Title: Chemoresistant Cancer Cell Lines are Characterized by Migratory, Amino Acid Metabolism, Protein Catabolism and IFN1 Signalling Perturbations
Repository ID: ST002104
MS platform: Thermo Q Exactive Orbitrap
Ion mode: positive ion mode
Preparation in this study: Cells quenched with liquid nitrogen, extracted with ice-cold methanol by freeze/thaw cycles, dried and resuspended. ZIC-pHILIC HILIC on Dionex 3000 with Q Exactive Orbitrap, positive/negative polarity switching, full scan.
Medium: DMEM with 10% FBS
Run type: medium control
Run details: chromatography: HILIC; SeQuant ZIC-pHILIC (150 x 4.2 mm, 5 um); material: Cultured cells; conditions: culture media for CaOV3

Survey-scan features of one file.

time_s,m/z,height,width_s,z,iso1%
917,102.1279,6.9e5,5,-,-
917,340.8818,6.8e5,11,-,-
917,458.7959,6.7e5,12,-,-
918,474.8361,2.9e6,17,-,-
918,448.8125,2.8e6,22,-,-
918,450.8097,2.7e6,22,-,-
918,330.8500,2.7e6,20,-,-
918,354.8765,2.6e6,20,-,-
918,364.8294,2.4e6,22,-,-
918,332.8944,2.3e6,19,-,-
918,470.7936,1.9e6,16,-,-
918,650.7087,1.8e6,19,-,-
918,274.9102,1.7e6,19,-,-
918,392.8506,1.6e6,22,-,-
918,616.7759,1.6e6,16,-,-
918,414.8326,1.4e6,19,-,-
918,376.8587,1.2e6,14,-,-
918,594.7474,1.2e6,20,-,-
918,554.7767,1.1e6,14,-,-
918,910.5650,1.0e6,20,-,-
918,358.7657,9.2e5,33,-,-
918,358.9182,8.8e5,20,-,-
918,736.6884,8.6e5,19,-,-
918,702.7553,8.5e5,15,-,-
918,638.7577,7.3e5,17,-,-
918,644.7970,6.7e5,12,-,-
918,770.6156,6.6e5,15,-,-
919,178.0088,2.6e6,9,-,-
919,446.7674,2.4e6,20,-,-
919,534.7918,2.1e6,16,-,-
919,476.8331,2.1e6,18,-,-
919,332.8691,2.0e6,14,-,-
919,506.7722,1.8e6,20,-,-
919,618.7738,1.7e6,17,-,-
919,504.7260,1.6e6,21,-,-
919,460.7398,1.2e6,23,-,-
919,826.5811,1.1e6,22,-,-
919,902.6542,1.1e6,15,-,-
919,612.7340,1.1e6,12,-,-
919,674.7347,1.0e6,17,-,-
